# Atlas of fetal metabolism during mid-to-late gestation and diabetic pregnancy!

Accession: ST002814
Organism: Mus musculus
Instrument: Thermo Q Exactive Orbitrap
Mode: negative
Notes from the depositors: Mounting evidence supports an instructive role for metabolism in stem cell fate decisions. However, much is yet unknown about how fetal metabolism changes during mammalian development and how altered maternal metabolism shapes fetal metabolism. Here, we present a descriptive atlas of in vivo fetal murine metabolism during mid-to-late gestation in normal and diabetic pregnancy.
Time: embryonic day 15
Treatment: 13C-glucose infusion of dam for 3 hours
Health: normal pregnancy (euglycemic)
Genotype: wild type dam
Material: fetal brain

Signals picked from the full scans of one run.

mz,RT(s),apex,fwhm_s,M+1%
319.905,748,1.5e5,26,-
815.242,748,5.6e4,16,-
320.144,748,4.2e4,19,-
535.995,748,3.4e4,23,-
379.989,748,3.4e4,26,-
723.042,748,2.6e4,23,-
93.033,748,2.1e4,442,-
446.017,748,1.9e4,26,-
126.055,748,1.4e4,40,-
158.081,748,1.3e4,382,-
494.173,751,1.9e5,16,22
837.224,751,4.6e4,13,-
386.007,751,3.8e4,33,-
592.150,751,3.1e4,13,-
184.894,751,2.9e4,214,-
385.995,751,2.8e4,29,-
185.028,751,2.4e4,30,-
859.202,751,2.1e4,13,-
516.157,755,1.1e5,20,21
182.987,755,9.3e4,27,-
364.013,755,8.2e4,33,29
538.139,755,4.3e4,16,-
184.933,755,3.4e4,55,-
668.284,755,3.4e4,13,-
173.042,755,2.5e4,20,-
516.140,755,2.3e4,13,-
184.060,755,2.0e4,115,-
614.133,755,2.0e4,13,-
532.120,755,1.9e4,13,-
195.905,758,1.5e5,51,8
272.883,758,1.4e5,44,-
174.101,758,4.5e4,27,-
192.911,758,4.3e4,58,-
196.902,758,3.6e4,51,-
173.130,758,3.5e4,17,-
173.164,758,2.7e4,23,-
273.883,758,2.6e4,44,-
173.111,758,2.2e4,20,-
350.860,758,1.7e4,90,-
127.947,758,1.2e4,126,-
369.197,761,1.0e5,20,14
170.996,761,1.0e5,218,-
347.215,761,8.2e4,20,18
229.061,761,6.5e4,27,-
293.063,761,6.5e4,27,-
271.081,761,6.4e4,27,-
178.059,761,4.9e4,27,-
384.192,761,4.3e4,27,-
319.063,761,3.4e4,20,-
391.179,761,3.0e4,17,-
211.059,761,3.0e4,27,-
411.089,761,2.9e4,94,-
336.898,761,2.6e4,112,-
156.077,761,2.6e4,23,-
290.893,761,2.5e4,58,-
369.185,761,2.1e4,20,-
94.969,761,1.9e4,33,-
94.955,761,1.7e4,57,-
251.094,761,1.6e4,20,-
445.192,761,1.5e4,13,-
391.167,761,1.5e4,17,-
195.050,761,1.5e4,86,-
222.084,761,1.5e4,24,-
388.891,761,1.3e4,17,-
407.048,761,1.3e4,20,-
251.052,761,1.3e4,20,-
467.174,761,1.2e4,13,-
213.083,765,8.4e4,27,10
235.078,765,7.7e4,31,-
253.076,765,5.3e4,27,-
301.050,765,4.8e4,27,-
257.086,765,4.6e4,27,-
295.033,765,3.7e4,31,-
154.061,765,3.6e4,58,-
173.044,765,3.4e4,24,-
315.044,765,2.9e4,27,-
319.048,765,2.6e4,27,-
362.147,765,2.4e4,24,-
343.063,765,2.4e4,34,-
315.032,765,1.7e4,24,-
293.050,765,1.3e4,24,-
154.946,768,1.2e5,176,-
174.954,768,7.2e4,126,-
279.068,768,6.0e4,27,-
335.026,768,2.0e4,31,-
295.042,768,1.3e4,24,-
194.945,768,1.3e4,61,-
173.956,772,1.1e5,126,12
232.924,772,1.1e5,112,-
198.953,772,4.7e4,303,-
155.946,772,1.5e4,105,-
216.928,772,1.2e4,95,-
118.950,775,4.6e4,201,-
83.993,775,1.3e4,304,-
94.992,779,1.5e5,40,-
183.030,779,8.6e4,57,-
112.936,782,3.9e4,24,-
308.057,782,2.7e4,169,-
310.902,782,1.9e4,109,-
249.094,782,1.9e4,21,-
307.079,782,1.8e4,65,-
182.982,782,1.3e4,20,-
174.917,782,1.2e4,198,-
209.101,785,7.5e4,27,-
182.956,785,7.3e4,143,-
317.873,785,1.7e4,28,-
227.099,785,1.6e4,24,-
293.084,785,1.3e4,21,-
315.065,785,1.2e4,17,-
243.077,785,1.2e4,21,-
328.058,789,1.2e4,147,-
449.104,792,1.5e5,17,27
276.932,792,3.0e4,129,-
224.048,792,2.9e4,17,-
471.087,792,2.5e4,17,-
182.998,792,2.2e4,79,-
94.969,792,2.1e4,61,-
94.992,795,1.7e5,17,-
158.943,795,4.8e4,222,-
192.919,799,2.7e4,187,-
136.961,799,2.6e4,162,-
233.924,799,1.6e4,87,-
117.039,799,1.6e4,392,-
180.951,799,1.3e4,193,-
136.948,802,3.8e4,172,-
298.913,802,3.4e4,173,-
152.970,802,1.7e4,176,-
238.888,802,1.5e4,48,-
236.921,802,1.3e4,152,-
182.898,806,7.3e4,87,-
124.006,806,3.0e4,101,-
152.926,806,2.5e4,176,-
320.896,806,1.6e4,120,-
258.921,809,3.6e4,168,-
268.071,809,3.4e4,176,-
182.930,809,3.3e4,72,-
184.986,809,2.9e4,71,-
220.935,809,2.5e4,218,-
208.934,809,2.2e4,162,-
76.990,809,1.6e4,236,-
182.955,813,6.3e4,111,-
176.941,813,4.4e4,208,-
158.975,813,2.9e4,216,-
194.939,813,2.7e4,187,-
94.969,813,2.2e4,28,-
286.013,813,1.7e4,147,-
182.979,813,1.6e4,62,-
250.036,817,6.2e4,222,-
182.935,820,8.9e4,67,-
206.046,820,6.6e4,222,-
184.932,820,2.8e4,70,-
196.928,820,1.8e4,183,-
290.017,820,1.6e4,184,-
182.982,824,1.5e4,32,-
182.942,824,1.3e4,96,-
94.992,827,2.1e5,32,-
378.843,827,1.8e4,25,-
358.850,827,1.6e4,25,-
260.873,831,1.4e5,28,-
183.028,831,7.3e4,18,-
118.941,831,7.2e4,32,-
282.855,831,4.3e4,25,-
185.026,831,2.4e4,54,-
300.853,831,2.3e4,25,-
94.969,831,1.9e4,21,-
95.003,831,1.9e4,82,-
278.871,831,1.4e4,25,-
322.848,831,1.3e4,25,-
240.895,831,1.2e4,25,-
380.832,831,1.2e4,25,-
276.847,831,1.2e4,28,-
280.860,835,1.2e4,28,-
182.989,838,8.7e4,71,-
407.901,838,2.5e4,146,-
138.931,838,1.9e4,28,-
297.153,838,1.3e4,229,-
358.837,842,3.2e4,39,-
408.900,842,1.5e4,104,-
484.879,842,1.5e4,46,-
158.924,845,1.2e5,29,-
340.839,845,1.1e5,28,-
178.914,845,3.3e4,25,-
362.821,845,3.1e4,28,-
380.819,845,2.0e4,29,-
95.004,845,1.8e4,81,-
139.006,845,1.5e4,208,-
406.902,849,1.3e5,146,-
320.862,849,1.2e4,25,-
186.903,849,1.2e4,25,-
313.931,852,1.4e4,61,-
182.956,859,6.2e4,157,-
182.987,859,4.2e4,21,-
156.939,859,1.7e4,204,-
168.948,859,1.3e4,177,-
74.992,863,8.6e4,348,-
132.983,863,3.6e4,176,-
172.975,863,2.3e4,184,-
214.933,863,2.2e4,180,-
235.953,866,6.1e4,114,-
75.993,866,1.5e4,218,-
134.960,870,5.8e4,232,-
182.938,874,5.9e4,57,-
172.916,874,1.9e4,187,-
156.942,877,1.8e5,222,-
398.824,877,6.5e4,25,-
148.961,877,4.0e4,173,-
188.953,877,2.6e4,180,-
420.806,877,1.9e4,18,-
209.892,877,1.9e4,25,-
190.918,877,1.7e4,177,-
165.942,877,1.5e4,212,-
184.951,888,1.7e4,29,-
174.940,888,1.4e4,173,-
392.863,892,3.2e4,149,-
238.948,892,2.0e4,195,-
150.937,892,1.7e4,190,-
272.916,892,1.3e4,125,-
305.994,892,1.3e4,195,-
350.894,892,1.3e4,100,-
184.895,895,1.8e4,89,-
212.950,895,1.7e4,135,-
388.853,895,1.4e4,99,-
430.872,895,1.3e4,156,-
152.982,899,2.1e4,136,-
140.964,902,1.7e5,219,-
328.924,906,1.7e5,160,16
312.910,906,1.5e4,78,-
258.891,906,1.5e4,201,-
250.947,909,2.1e5,160,-
182.896,909,7.5e4,18,-
276.926,909,1.5e4,100,-
182.936,913,8.5e4,57,-
182.988,913,7.7e4,39,-
251.947,913,2.7e4,135,-
372.876,913,2.1e4,114,31
95.004,913,2.0e4,53,-
252.943,913,1.9e4,146,-
94.969,913,1.9e4,39,-
184.951,913,1.9e4,35,-
270.893,913,1.2e4,92,-
172.969,917,1.7e5,178,-
314.886,917,8.2e4,164,-
414.844,917,2.4e4,167,-
141.965,917,2.1e4,216,-
256.890,917,1.9e4,184,-
255.918,917,1.3e4,156,-
192.975,917,1.3e4,139,-
234.932,924,1.7e4,206,-
198.949,924,1.3e4,128,-
154.959,927,4.1e4,178,-
114.950,927,2.4e4,283,-
184.935,927,2.3e4,25,-
154.971,927,1.7e4,103,-
348.861,927,1.2e4,149,-
182.980,931,1.7e4,96,-
394.859,931,1.2e4,93,-
254.919,934,1.3e5,160,-
182.938,934,7.2e4,25,-
315.885,934,1.6e4,114,-
280.905,938,3.0e4,205,-
142.962,938,2.4e4,222,-
354.878,945,4.8e4,124,-
182.931,952,4.4e4,57,-
376.861,952,3.5e4,109,-
336.868,952,2.7e4,157,-
520.809,952,1.4e4,71,-
182.898,955,8.2e4,85,-
320.890,955,1.5e4,74,-
300.904,955,1.4e4,206,-
180.957,959,1.3e5,209,-
260.923,959,2.0e4,43,-
227.915,959,1.8e4,43,-
332.873,959,1.5e4,36,-
294.911,963,3.4e4,78,-
276.901,963,2.5e4,100,-
222.914,966,1.3e5,191,-
344.852,966,1.6e4,43,-
258.947,966,1.4e4,46,-
194.951,970,9.2e4,135,-
312.011,970,5.0e4,64,-
234.944,970,3.7e4,56,-
290.029,970,3.5e4,142,-
272.018,970,2.3e4,89,-
189.958,970,2.1e4,212,-
342.872,970,1.9e4,43,-
224.947,970,1.6e4,212,-
323.874,970,1.3e4,39,-
246.929,973,1.4e5,60,12
224.915,973,5.2e4,60,-
262.907,973,5.1e4,53,-
288.886,973,4.0e4,53,-
264.908,973,4.0e4,46,-
306.897,973,3.7e4,67,-
206.937,973,2.8e4,142,-
181.958,973,1.8e4,206,-
316.893,973,1.8e4,43,-
328.878,977,8.5e4,43,-
312.901,977,8.0e4,43,-
377.982,977,3.7e4,46,-
300.916,977,3.3e4,35,-
448.836,977,2.9e4,21,-
426.855,977,2.4e4,35,-
330.912,977,1.4e4,32,-
382.865,977,1.3e4,39,-
266.929,980,9.3e4,38,-
250.920,980,9.3e4,21,-
291.895,980,9.1e4,21,-
394.849,980,7.7e4,21,-
332.900,980,7.1e4,21,-
352.893,980,5.4e4,35,-
434.842,980,5.1e4,18,-
418.865,980,5.0e4,21,-
239.929,980,4.4e4,18,-
370.872,980,3.4e4,21,-
378.873,980,3.4e4,25,-
500.813,980,3.1e4,14,-
330.880,980,3.1e4,21,-
258.909,980,3.1e4,14,-
335.883,980,3.0e4,11,-
146.965,980,2.9e4,46,-
333.879,980,2.2e4,18,-
286.922,980,2.2e4,35,-
398.870,980,1.9e4,14,-
477.833,980,1.9e4,17,-
304.901,980,1.9e4,14,-
483.946,980,1.4e4,14,-
356.884,984,1.1e5,17,-
344.876,984,9.2e4,21,-
303.902,984,9.0e4,21,-
336.888,984,8.4e4,21,24
364.872,984,7.6e4,17,-
450.841,984,7.0e4,24,-
372.893,984,6.9e4,25,-
389.869,984,6.7e4,14,-
311.890,984,6.4e4,21,-
373.884,984,5.7e4,21,-
417.855,984,5.4e4,21,-
105.935,984,4.8e4,14,-
101.979,984,3.9e4,28,-
283.906,984,3.9e4,18,-
292.911,984,3.2e4,14,-
306.921,984,3.1e4,31,-
238.912,984,2.9e4,18,-
346.887,984,2.9e4,21,-
436.844,984,2.7e4,14,-
432.858,984,2.6e4,18,-
406.869,984,2.1e4,18,-
524.829,984,2.0e4,14,-
320.902,984,1.8e4,17,-
238.891,984,1.6e4,49,-
459.840,984,1.4e4,14,-
409.866,987,8.8e4,17,-
462.848,987,8.8e4,17,-
495.834,987,8.8e4,17,-
397.858,987,7.6e4,21,-
515.830,987,7.4e4,17,-
366.885,987,5.8e4,25,-
548.815,987,5.7e4,17,-
505.833,987,5.3e4,17,-
438.864,987,5.2e4,25,-
523.818,987,5.0e4,21,-
503.823,987,5.0e4,21,-
419.866,987,4.6e4,17,-
452.851,987,4.6e4,17,-
470.836,987,4.3e4,24,-
576.800,987,4.0e4,17,-
399.869,987,3.9e4,14,-
384.875,987,3.4e4,17,-
568.813,987,3.3e4,14,-
478.857,987,3.1e4,21,-
386.880,987,3.0e4,14,-
313.902,987,2.9e4,17,-
591.801,987,2.6e4,14,-
460.842,987,2.0e4,56,-
482.825,987,1.8e4,46,-
210.080,987,1.4e4,18,-
374.872,987,1.3e4,21,-
930.688,991,2.2e5,17,15
546.824,991,1.8e5,24,-
632.790,991,1.6e5,17,-
654.785,991,1.4e5,17,-
484.850,991,1.3e5,24,-
771.741,991,1.1e5,17,31
601.802,991,1.0e5,14,-
183.028,991,9.6e4,86,-
791.738,991,8.8e4,14,-
401.369,991,8.5e4,24,-
348.387,991,8.3e4,21,54
314.899,991,8.0e4,24,-
368.383,991,8.0e4,17,66
453.849,991,7.8e4,21,-
707.767,991,7.3e4,17,-
908.705,991,6.9e4,17,-
802.740,991,6.5e4,17,-
538.819,991,6.0e4,10,-
696.774,991,6.0e4,14,-
556.804,991,4.7e4,17,-
343.896,991,4.3e4,28,-
652.789,991,4.0e4,21,-
613.297,991,3.9e4,14,114
